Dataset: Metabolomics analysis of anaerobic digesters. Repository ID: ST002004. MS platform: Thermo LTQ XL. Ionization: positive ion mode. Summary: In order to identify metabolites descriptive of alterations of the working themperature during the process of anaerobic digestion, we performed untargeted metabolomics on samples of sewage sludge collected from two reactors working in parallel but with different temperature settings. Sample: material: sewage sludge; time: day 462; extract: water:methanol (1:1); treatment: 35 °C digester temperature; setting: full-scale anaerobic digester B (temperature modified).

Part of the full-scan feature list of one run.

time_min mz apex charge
4.57 302.305 2.1e4 -
4.57 96.921 8.4e3 -
4.58 137.045 4.3e5 -
4.58 391.284 1.0e4 -
4.60 144.982 1.9e5 -
4.63 137.045 4.4e5 -
4.63 113.071 1.2e4 -
4.63 350.326 9.1e3 -
4.65 164.110 2.2e5 -
4.66 88.075 3.2e5 -
4.66 287.117 7.9e4 1
4.71 386.238 9.9e3 -
4.71 124.087 9.4e3 -
4.72 165.113 9.2e3 -
4.74 377.326 8.0e3 -
4.75 60.044 3.9e5 -
4.75 438.378 1.3e4 -
4.75 166.072 9.5e3 -
4.77 112.050 8.2e4 -
4.80 60.044 3.4e5 -
4.80 269.080 6.0e4 1
4.80 274.268 1.4e4 -
4.80 288.117 1.0e4 -
4.80 397.295 8.4e3 -
4.82 59.060 3.6e5 -
4.82 137.045 2.7e5 -
4.82 300.289 1.1e4 -
4.82 408.369 9.0e3 -
4.82 371.298 8.4e3 -
4.82 267.172 8.1e3 -
4.83 64.015 4.3e5 -
4.83 141.065 9.8e3 -
4.83 206.024 9.2e3 -
4.85 83.060 2.9e4 -
4.85 242.080 2.0e4 -
4.85 179.972 1.3e4 -
4.88 88.075 3.2e5 -
4.89 112.050 2.7e5 -
4.89 177.032 2.4e4 -
4.89 129.065 1.0e4 -
4.92 515.243 2.6e4 1
4.92 161.092 1.2e4 -
4.92 251.069 1.1e4 -
4.94 60.044 3.9e5 -
4.94 59.060 3.6e5 -
4.94 268.097 1.8e4 -
4.94 162.946 1.1e4 -
4.94 468.389 9.4e3 -
4.94 210.079 9.3e3 -
4.94 547.403 7.8e3 -
4.96 112.050 4.2e5 -
4.96 389.062 8.7e3 -
4.96 404.249 8.0e3 -
4.97 96.921 1.3e4 -
4.97 319.226 9.2e3 -
4.97 228.196 8.3e3 -
4.99 258.242 1.4e4 -
5.00 59.060 4.0e5 -
5.00 88.075 3.0e5 -
5.00 414.321 3.0e4 -
5.00 326.065 9.1e3 -
5.02 60.044 3.9e5 -
5.02 286.121 1.4e4 -
5.02 175.107 1.1e4 -
5.02 424.363 8.7e3 -
5.02 356.352 8.6e3 -
5.02 173.128 8.4e3 -
5.03 164.110 3.0e5 -
5.03 274.268 1.2e4 -
5.03 284.222 7.9e3 -
5.05 200.902 1.7e4 -
5.08 59.060 4.0e5 -
5.08 144.982 2.6e5 -
5.08 118.086 1.9e4 -
5.08 258.181 8.5e3 -
5.09 112.895 1.7e4 -
5.09 325.073 1.1e4 -
5.11 60.044 3.5e5 -
5.11 286.106 1.4e4 -
5.12 146.980 8.9e4 -
5.12 83.060 2.9e4 -
5.12 286.107 1.6e4 -
5.12 166.974 1.5e4 -
5.14 274.267 2.3e4 -
5.14 168.933 1.0e4 -
5.15 64.015 4.2e5 -
5.18 144.982 2.6e5 -
5.20 370.295 3.7e4 -
5.20 590.425 1.2e4 -
5.20 307.036 1.1e4 -
5.20 391.224 8.0e3 -
5.22 59.060 4.1e5 -
5.22 432.280 2.2e4 -
5.25 164.110 4.0e5 -
5.25 152.056 3.4e5 -
5.25 111.066 3.6e4 -
5.25 118.086 2.5e4 -
5.25 288.117 1.0e4 -
5.26 288.110 6.0e4 -
5.26 408.368 7.8e3 -
5.28 181.028 1.4e4 -
5.28 233.915 1.1e4 -
5.29 372.347 1.4e4 -
5.29 288.118 1.0e4 -
5.29 113.047 1.0e4 -
5.29 235.913 9.5e3 -
5.31 286.120 1.8e4 -
5.31 228.102 1.4e4 -
5.31 165.109 1.3e4 -
5.32 83.060 2.7e4 -
5.32 112.895 2.2e4 -
5.32 168.933 1.2e4 -
5.32 272.258 9.0e3 -
5.34 88.075 2.3e5 -
5.34 268.097 1.6e4 -
5.34 105.042 1.4e4 -
5.34 145.985 7.9e3 -
5.35 274.279 3.2e4 -
5.35 276.281 2.0e4 -
5.35 205.118 9.9e3 -
5.37 60.044 3.1e5 -
5.37 112.895 1.7e4 -
5.38 59.060 4.4e5 -
5.38 331.046 1.1e4 -
5.38 124.087 1.0e4 -
5.38 415.324 9.7e3 -
5.40 69.044 8.9e4 -
5.41 88.075 2.4e5 -
5.41 166.975 1.6e4 -
5.43 96.922 1.3e4 -
5.43 206.025 9.1e3 -
5.43 274.259 8.5e3 -
5.46 276.281 2.1e4 -
5.46 112.057 9.5e3 -
5.46 103.955 8.3e3 -
5.47 325.072 1.2e4 -
5.47 229.095 1.0e4 -
5.49 286.106 1.2e4 -
5.49 81.044 1.1e4 -
5.49 512.415 8.3e3 -
5.50 144.982 2.1e5 -
5.50 513.203 5.5e4 -
5.50 83.060 2.5e4 -
5.50 182.948 1.8e4 -
5.50 181.028 1.6e4 -
5.50 198.923 1.3e4 -
5.50 547.403 1.1e4 -
5.50 523.302 1.0e4 -
5.50 496.420 8.9e3 -
5.50 95.018 8.7e3 -
5.50 448.275 8.0e3 -
5.50 179.972 7.9e3 -
5.52 326.066 1.5e4 -
5.52 268.097 1.3e4 -
5.52 230.102 1.1e4 -
5.52 348.035 7.9e3 -
5.52 187.144 7.7e3 -
5.53 339.141 4.2e4 1
5.53 112.054 1.6e4 -
5.53 112.067 9.1e3 -
5.53 251.070 8.7e3 -
5.55 101.071 1.1e5 -
5.55 112.016 1.0e4 -
5.56 287.117 9.3e4 -
5.56 274.281 3.2e4 -
5.56 379.147 2.9e4 -
5.56 514.207 1.5e4 -
5.56 228.102 1.4e4 -
5.56 286.121 1.3e4 -
5.56 286.108 1.2e4 -
5.58 229.101 9.4e4 -
5.58 69.044 9.1e4 -
5.58 553.210 2.2e4 -
5.58 496.198 1.5e4 -
5.58 114.091 1.5e4 -
5.58 113.047 1.5e4 -
5.58 317.030 1.1e4 -
5.58 103.955 9.0e3 -
5.58 162.946 8.3e3 -
5.59 81.520 8.3e3 -
5.61 60.044 3.1e5 -
5.61 74.096 5.2e4 -
5.61 267.057 1.0e4 -
5.64 88.075 2.0e5 -
5.64 274.266 2.1e4 -
5.64 228.092 1.4e4 -
5.67 268.096 2.2e4 -
5.67 430.264 9.2e3 -
5.68 495.194 6.4e4 -
5.68 82.052 8.2e3 -
5.68 452.395 7.9e3 -
5.68 398.341 7.7e3 -
5.68 95.060 7.7e3 -
5.70 69.044 7.4e4 -
5.70 153.060 4.7e4 -
5.70 550.627 1.5e4 -
5.70 228.103 1.1e4 -
5.71 165.109 2.1e4 -
5.71 228.093 1.4e4 -
5.71 153.053 1.2e4 -
